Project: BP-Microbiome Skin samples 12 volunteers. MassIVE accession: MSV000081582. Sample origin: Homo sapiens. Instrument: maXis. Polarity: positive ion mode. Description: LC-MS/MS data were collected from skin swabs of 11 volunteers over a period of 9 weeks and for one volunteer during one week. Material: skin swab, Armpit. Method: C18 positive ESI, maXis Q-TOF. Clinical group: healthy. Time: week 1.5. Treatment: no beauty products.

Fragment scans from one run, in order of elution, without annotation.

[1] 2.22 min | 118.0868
118.0880; 1000
116.9798; 205
117.9774; 160
118.1200; 153

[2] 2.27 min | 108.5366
98.5119; 1000
97.5200; 268
90.9463; 253
87.0049; 158
97.5750; 63

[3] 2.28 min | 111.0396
99.0129; 1000
97.0318; 641
111.0412; 599
87.0049; 472
88.0203; 430
96.0106; 387
100.9638; 99
87.0716; 56

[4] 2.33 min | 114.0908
114.0889; 1000
99.0217; 360

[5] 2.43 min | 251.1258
251.1298; 1000
156.9768; 344
231.9940; 266
215.0938; 234
145.0287; 220
130.0480; 206
136.9496; 202
215.1347; 174
238.9736; 161
236.9374; 151
169.1210; 128
234.9465; 128
193.1250; 69

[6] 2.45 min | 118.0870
118.0876; 1000
103.6745; 38

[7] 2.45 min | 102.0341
97.0280; 1000
79.0179; 477
88.0219; 453

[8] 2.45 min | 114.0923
114.0950; 1000
101.0738; 339

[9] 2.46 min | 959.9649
959.9661; 1000
957.9796; 502
858.5036; 249
844.9625; 242
562.6700; 201
698.7307; 182
710.9168; 178
902.9180; 175
729.9654; 167
949.9960; 167
686.9261; 160
692.0207; 160
864.7532; 156
890.9156; 152
755.2034; 149
825.7264; 130
918.8774; 130
782.7768; 126
828.9629; 123
819.8645; 115
822.0518; 108
858.5968; 108
864.4025; 108
489.1261; 104
605.9688; 104
938.2438; 104
748.3084; 100
496.9258; 78

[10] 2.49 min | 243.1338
243.1303; 1000
132.1038; 404
141.0652; 378
101.0717; 311
219.9402; 290
189.0852; 285
151.1170; 270
86.0978; 264
225.1208; 259
234.7758; 254
98.9544; 233
185.0233; 233
190.9679; 228
196.1006; 218
197.1309; 202
202.9747; 161
209.1010; 124
197.1850; 73
232.8790; 31

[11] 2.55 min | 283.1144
283.1173; 1000
99.0455; 529
273.0331; 496
265.1450; 412
281.1536; 386
171.0447; 361
136.1065; 353
243.0536; 269
209.8117; 260
188.9705; 244
243.0164; 210
261.0306; 185

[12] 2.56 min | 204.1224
187.0974; 1000
194.0793; 693
188.1052; 509
202.0496; 482
186.0333; 474
117.9840; 412
161.9698; 377
133.9880; 360
163.9671; 342
177.9773; 324
181.9455; 307
128.9508; 298

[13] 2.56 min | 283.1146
283.1172; 1000
265.1401; 723
179.1036; 500
193.1775; 446
257.0375; 429
228.0144; 384
111.1187; 348
249.1534; 330

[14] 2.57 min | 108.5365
96.0104; 1000
98.0174; 820
97.9996; 229

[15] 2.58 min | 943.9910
943.9868; 1000
546.9927; 174
411.1504; 160
632.1170; 157
812.1522; 135
386.1047; 132
418.0721; 132
878.7453; 129
580.9756; 126
725.8243; 126
322.0903; 118
814.7319; 118
666.0117; 112
791.5495; 112
649.0170; 110
300.8706; 107
565.9564; 107
170.0477; 98
679.8216; 98
880.8209; 98
660.9424; 96
755.8470; 93
645.2495; 87
901.3231; 84
361.1657; 79
851.1795; 73
940.8267; 65
942.4432; 62

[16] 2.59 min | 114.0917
114.0890; 1000
83.5319; 211
83.1272; 126
108.1815; 120
98.1157; 36

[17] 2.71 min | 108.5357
98.5122; 1000
97.5161; 369
106.5194; 330
99.5149; 272
87.0049; 252
89.5055; 199
98.6146; 97

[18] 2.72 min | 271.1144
271.1183; 1000
257.1332; 365
243.1992; 345
97.1004; 301
115.9608; 301
209.0279; 291
211.1412; 291
155.0722; 281
115.0442; 266
155.1415; 227
136.9636; 222
235.2086; 202
252.0770; 187
211.0747; 158
252.0265; 153

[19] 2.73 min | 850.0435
808.0046; 1000
809.0072; 472
850.0455; 358
808.0972; 330
301.1018; 289
391.0189; 275
319.9334; 271
265.1448; 266
484.9144; 248
563.9705; 239
465.1408; 234
572.0929; 234
271.1235; 229
633.5426; 229
786.8030; 225
388.9853; 220
655.9637; 220
561.1901; 216
669.6904; 211
414.0499; 206
236.9588; 202
561.0583; 197
680.8849; 197
810.0691; 197
360.0032; 193
540.8869; 188
564.0524; 188
643.0954; 188

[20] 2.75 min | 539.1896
516.1548; 1000
408.0206; 897
140.0681; 867
207.0993; 765
507.4973; 721
102.0996; 706
394.0793; 706
305.0298; 691
277.1148; 677
536.8353; 677
247.9312; 647
447.1819; 647
434.2242; 632
297.1034; 603
375.1526; 588
409.1095; 544
339.1394; 500
183.0197; 485
284.1046; 456
432.9865; 441
181.0430; 397
284.8690; 397
343.0974; 368
125.0617; 323
450.3277; 323
499.0507; 221
413.7143; 118

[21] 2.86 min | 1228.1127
307.1111; 1000
922.0154; 838
220.0696; 419
308.1130; 416
238.0789; 375
923.0022; 347
240.0966; 247
125.0306; 199
251.1752; 199
968.4532; 199
310.2355; 196
914.1111; 192
307.0226; 182
996.6506; 182
710.6943; 179
170.0530; 175
839.1938; 175
1196.2799; 175
250.9075; 172
334.1243; 161
591.9911; 161
309.0811; 158
472.9682; 158
221.0707; 155
566.9362; 155
742.4956; 155
1008.0486; 151
240.9630; 148

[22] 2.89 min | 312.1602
156.1062; 1000
253.1260; 692
153.1276; 670
155.1069; 660
150.0900; 649
123.0534; 628
310.1695; 628
290.0867; 521
293.1524; 490
251.1361; 468
310.2425; 468
252.0171; 458
310.3020; 436
297.3125; 341
294.1503; 319
252.9995; 277
276.8369; 106
213.1130; 64

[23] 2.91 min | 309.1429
309.1436; 1000
221.2600; 333
289.0987; 252
275.1452; 239
139.0492; 235
222.0857; 222
251.1436; 218
177.0529; 192
238.0739; 184
260.8025; 179
292.0435; 179
291.1168; 175
239.0749; 171
153.0931; 162
291.1405; 137
293.1554; 124
268.2159; 107
247.0429; 51

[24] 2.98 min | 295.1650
295.1648; 1000
95.0583; 588
91.0544; 454
95.0835; 437
139.0485; 437
143.0341; 428
236.0538; 412
262.1526; 386
239.1703; 378
293.1895; 378
80.9486; 328
163.0596; 269
167.0745; 269

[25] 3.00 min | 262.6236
245.1405; 1000
228.1284; 819
227.1283; 719
172.1025; 694
240.1181; 506
202.1146; 488
193.1084; 425
211.1196; 419
104.9984; 413
123.0446; 413
179.1115; 413
254.1232; 387
93.0705; 381
107.0042; 381
105.0330; 350
209.1585; 350
190.1200; 344
97.0965; 337
105.0738; 337
167.1388; 331
189.1076; 319
203.0568; 312
205.1243; 312
139.0467; 300
200.1046; 300
239.9980; 300
123.0798; 288
186.9618; 288

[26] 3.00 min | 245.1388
245.1420; 1000
198.2221; 349
229.1144; 339
198.1773; 265
211.1325; 243
227.1237; 243
107.0844; 238
190.1172; 153
192.1951; 32

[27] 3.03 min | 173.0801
173.0788; 1000
103.0519; 319
119.0639; 292
131.9318; 287
110.0672; 278
114.0931; 245
155.0718; 241
85.0651; 185
150.9680; 185
127.0727; 181
141.0511; 60

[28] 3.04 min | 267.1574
267.1547; 1000
265.1448; 546
185.1342; 537
202.1400; 519
186.0739; 509
232.1454; 500
249.1063; 472
160.0804; 463
203.0568; 454
209.1067; 435
251.1877; 435
205.1015; 407
206.8790; 361
178.9865; 269
221.0235; 250
173.1152; 231
165.0583; 185
231.1711; 167

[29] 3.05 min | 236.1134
159.0665; 1000
113.0592; 458
155.0820; 416
219.1030; 401
208.1534; 394
191.0668; 373
174.1184; 352
209.0003; 352
176.9709; 345
164.9996; 338
165.0941; 317
214.0222; 148
201.0054; 99

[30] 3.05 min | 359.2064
163.0758; 1000
119.0899; 589
107.0905; 571
306.9249; 518
297.1958; 509
143.1007; 438
181.0482; 428
279.1836; 411
319.2035; 411
199.0598; 366
284.1614; 357
139.0443; 348
239.1303; 322
265.0315; 312
317.2035; 295
279.0607; 214
339.7656; 98

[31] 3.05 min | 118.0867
118.0878; 1000
107.5188; 289
113.9636; 231

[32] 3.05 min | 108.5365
98.5120; 1000
87.5063; 474
97.5141; 375
87.0030; 281
96.5839; 257
99.3503; 193
96.3730; 187
97.4082; 99
99.5922; 94
99.1939; 76
100.7682; 35

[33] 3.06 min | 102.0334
97.0273; 1000
79.0161; 949
91.0297; 861
88.0221; 760
100.0371; 760
87.9103; 709

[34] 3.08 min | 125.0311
102.0273; 1000
113.0465; 854
103.0015; 841
125.0350; 780
99.0237; 683

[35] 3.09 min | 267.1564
267.1549; 1000
251.9222; 129
173.0942; 121
241.0307; 119
213.1128; 108
152.0446; 104
175.0982; 104
219.0153; 104
174.1052; 102
187.1330; 89
249.1501; 87
234.9006; 85
250.9451; 83
264.0614; 81
126.1510; 55
264.7435; 34

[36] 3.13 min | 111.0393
87.0025; 1000
90.5240; 689
99.5307; 689
98.5131; 561
88.0258; 491
107.5167; 362

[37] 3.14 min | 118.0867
118.0855; 1000
87.5230; 199

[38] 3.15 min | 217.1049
217.1055; 1000
195.0386; 548
106.0726; 489
98.1020; 437
152.9431; 244
209.0923; 156
118.9988; 141
201.1351; 119
208.1907; 67

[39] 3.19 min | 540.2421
181.0506; 1000
331.1496; 566
271.1670; 494
177.0894; 483
163.0742; 330
271.1899; 330
498.4820; 313
151.0730; 308
221.1475; 297
127.1130; 291
245.0876; 275
526.9844; 275
506.2169; 264
233.0609; 253
173.0628; 247
285.1071; 242
411.1342; 242
287.1247; 231
308.1519; 231
451.9403; 220
282.8124; 203
407.1494; 192
247.9466; 187
307.0467; 187
343.1045; 187
424.1464; 187
345.0109; 181
253.0816; 176

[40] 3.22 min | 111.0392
99.5329; 1000
98.5125; 994
105.0146; 479
107.5147; 479
108.5354; 459
90.5248; 425
108.5209; 377
98.6659; 75
88.7922; 68

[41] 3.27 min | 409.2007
409.1948; 1000
231.2104; 522
358.2364; 522
325.2234; 504
186.0848; 469
400.6772; 461
270.1173; 443
299.9163; 443
307.2175; 383
159.9999; 374
311.1885; 374
224.8703; 365
179.0743; 356
407.1536; 330
294.1945; 278
391.3412; 244
104.1060; 122

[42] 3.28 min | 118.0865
118.0862; 1000
116.9691; 218

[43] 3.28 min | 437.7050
437.7013; 1000
184.0742; 653
185.1396; 583
428.7084; 477
154.0589; 424
170.0400; 418
415.7019; 394
198.9981; 376
377.1883; 376
334.1678; 371
104.1085; 359
140.0730; 347
305.1443; 341
398.2853; 341
421.0938; 318
175.1509; 312
228.1224; 294
429.2014; 294
429.1314; 282
187.1521; 265
339.1137; 259
297.1308; 235
261.1043; 229
312.8671; 200
352.9283; 188
118.0833; 182
390.9795; 182
435.2271; 182

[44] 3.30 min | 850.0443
807.9996; 1000
850.0509; 870
232.0697; 486
793.6374; 473
809.1357; 445
338.9270; 404
370.9865; 370
98.9030; 356
679.3296; 343
809.0153; 336
828.0528; 329
441.9884; 315
812.9742; 315
629.2766; 308
676.9667; 308
185.9492; 294
307.1513; 294
403.0963; 294
471.0892; 294
256.9196; 274
756.3508; 274
563.9767; 267
768.7847; 267
544.0492; 260
490.2213; 240
543.9611; 233
653.0853; 226
526.1340; 219

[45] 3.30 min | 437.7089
349.2110; 1000
301.0673; 973
181.0563; 920
379.1909; 867
156.1385; 854
353.2010; 786
184.0762; 773
278.0985; 760
363.0839; 760
295.1773; 733
252.1180; 706
325.0406; 627
171.0655; 613
172.0914; 600
179.0982; 560
419.1705; 533
369.2922; 520
293.0636; 480
293.1452; 467
208.0874; 80

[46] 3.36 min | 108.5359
98.5116; 1000
87.0068; 418
97.5122; 402
82.8339; 391
89.5055; 376

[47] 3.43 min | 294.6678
221.1269; 1000
179.0530; 634
162.0229; 613
99.0771; 591
133.1012; 591
80.9450; 559
233.0852; 559
259.1645; 505
172.0705; 495
181.0696; 495
121.0373; 484
194.0764; 484
117.0680; 473
284.1781; 452
293.1524; 452
211.1324; 441
250.1144; 430
147.1165; 419
232.8577; 398
265.0574; 387
180.0492; 376
235.1323; 365

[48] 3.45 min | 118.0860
118.0852; 1000
97.8167; 154

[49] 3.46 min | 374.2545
374.2549; 1000
235.1445; 191
167.0668; 186
161.0578; 173
191.0283; 171
357.2024; 165
213.1651; 160
153.1300; 152
115.0741; 147
279.2566; 142
79.0214; 140
340.8070; 134
363.6977; 129
315.1180; 124
193.1608; 121
305.1721; 121
340.6749; 116
329.0995; 114
171.1382; 106
297.1795; 103
337.2018; 103
288.9872; 101
298.1768; 101
331.1041; 101
304.9360; 93
316.6761; 93
318.7952; 88
230.0782; 70

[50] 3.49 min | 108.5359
98.5132; 1000
96.0123; 553
89.5093; 475
97.5138; 454
90.9482; 418
88.5059; 390
106.5194; 312
87.2907; 43

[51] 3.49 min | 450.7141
450.7172; 1000
139.0490; 604
184.0698; 507
140.0612; 420
311.1168; 362
324.1379; 348
104.1080; 333
377.1921; 309
441.7793; 309
190.0048; 304
391.1839; 300
333.1147; 295
191.0695; 275
442.1889; 271
449.2060; 271
192.9371; 266
169.1261; 261
100.0848; 256
175.0351; 251
398.2376; 251
205.0958; 246
247.1710; 237
441.7094; 227
444.0594; 227
357.2625; 213
406.2154; 213
215.1404; 208
368.9636; 203
